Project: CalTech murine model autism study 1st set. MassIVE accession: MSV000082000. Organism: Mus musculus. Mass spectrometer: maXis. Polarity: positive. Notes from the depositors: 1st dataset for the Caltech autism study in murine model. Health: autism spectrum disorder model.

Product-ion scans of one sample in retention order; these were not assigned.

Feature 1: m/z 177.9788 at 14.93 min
96.9628 (143) | 107.9530 (139) | 113.9657 (134) | 114.9714 (201) | 115.9284 (172) | 128.9453 (163) | 131.0012 (253) | 131.9710 (143) | 134.9570 (999) | 137.0140 (153) | 137.9612 (225) | 146.9600 (239) | 147.9954 (163) | 153.9331 (239) | 153.9532 (382) | 158.9576 (368) | 159.9690 (196) | 162.9668 (335) | 163.9415 (163) | 163.9833 (148) | 164.9854 (153) | 167.0226 (416)

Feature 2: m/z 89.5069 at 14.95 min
77.9984 (96) | 86.0059 (97) | 87.0037 (999)

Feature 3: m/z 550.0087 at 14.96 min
74.9336 (44) | 108.9604 (39) | 115.9585 (197) | 133.9699 (202) | 151.9797 (50) | 202.9583 (30) | 517.9938 (69) | 523.9517 (31) | 525.9897 (52) | 526.4849 (44) | 526.9335 (35) | 526.9921 (730) | 527.4950 (255) | 528.5072 (34) | 528.9794 (36) | 536.9962 (64) | 537.5081 (100) | 538.5005 (999) | 539.0040 (272) | 539.5004 (73) | 539.9952 (62) | 550.0030 (57)

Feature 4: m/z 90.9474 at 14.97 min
78.0004 (100) | 87.0039 (999) | 90.9471 (295)

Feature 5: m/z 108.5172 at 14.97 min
77.9992 (62) | 86.0059 (148) | 87.0039 (999) | 90.9474 (155) | 95.0106 (80) | 96.0089 (604) | 99.9478 (145) | 105.0145 (62)

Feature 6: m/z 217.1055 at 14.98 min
79.0189 (57) | 92.9005 (91) | 110.9129 (52) | 114.9705 (69) | 119.9312 (85) | 129.9203 (57) | 131.0072 (52) | 134.9550 (82) | 162.9480 (87) | 167.0199 (46) | 169.9499 (48) | 172.9756 (66) | 177.0036 (71) | 178.9474 (94) | 191.9650 (59) | 191.9874 (50) | 195.0088 (93) | 197.9891 (48) | 204.9299 (53) | 211.8980 (50) | 215.0874 (162) | 217.1026 (999)

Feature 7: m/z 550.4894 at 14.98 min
115.9612 (96) | 133.9697 (75) | 433.9398 (55) | 448.2620 (35) | 453.9529 (34) | 453.9763 (39) | 454.9313 (41) | 510.5894 (31) | 525.9940 (48) | 526.4992 (42) | 526.9932 (999) | 527.4978 (214) | 528.5083 (53) | 537.0005 (32) | 537.5089 (62) | 538.4990 (806) | 539.0032 (481) | 539.5045 (138)

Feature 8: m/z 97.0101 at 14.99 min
77.9994 (76) | 86.0057 (114) | 87.0041 (999) | 90.9467 (109) | 95.0105 (72)

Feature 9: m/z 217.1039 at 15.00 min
92.9017 (49) | 116.9286 (34) | 129.9830 (35) | 131.9733 (34) | 134.9529 (32) | 136.9433 (39) | 146.9053 (36) | 146.9430 (38) | 150.9528 (38) | 166.9660 (32) | 167.0227 (64) | 172.9447 (32) | 175.0020 (42) | 175.9010 (34) | 176.9421 (52) | 177.0065 (99) | 178.9496 (47) | 192.9867 (32) | 194.9413 (32) | 195.0207 (77) | 215.0921 (115) | 217.1042 (999)

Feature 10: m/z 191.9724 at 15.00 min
95.0499 (70) | 104.9521 (73) | 105.9738 (66) | 110.9375 (81) | 121.9678 (154) | 122.9630 (70) | 133.9661 (139) | 134.9737 (117) | 135.0433 (110) | 141.9687 (121) | 146.9716 (90) | 148.9886 (370) | 149.9425 (119) | 163.0236 (77) | 163.9622 (97) | 164.9840 (999) | 166.9269 (86) | 167.9824 (84) | 168.9508 (114) | 170.9857 (92) | 174.0017 (70) | 188.9236 (110)

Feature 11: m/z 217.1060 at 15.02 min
90.9452 (51) | 92.9039 (100) | 98.9805 (47) | 99.9606 (47) | 131.9568 (45) | 131.9726 (80) | 145.8755 (54) | 150.9668 (62) | 152.9695 (54) | 176.9442 (89) | 177.0084 (80) | 178.9441 (44) | 194.0907 (60) | 201.9227 (53) | 204.9469 (47) | 209.9195 (67) | 212.9557 (44) | 213.8864 (60) | 214.9274 (54) | 215.0847 (118) | 215.1286 (44) | 217.1044 (999)

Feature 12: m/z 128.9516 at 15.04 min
78.0135 (583) | 87.0055 (302) | 88.9466 (375) | 88.9816 (333) | 90.9470 (323) | 93.0221 (853) | 96.0091 (416) | 97.9554 (302) | 97.9890 (291) | 98.8998 (302) | 99.0139 (281) | 99.9454 (583) | 101.9454 (250) | 106.9962 (291) | 108.0105 (458) | 108.9573 (291) | 112.9604 (302) | 113.9636 (270) | 114.9770 (531) | 116.9708 (801) | 117.0065 (999) | 127.0360 (354)
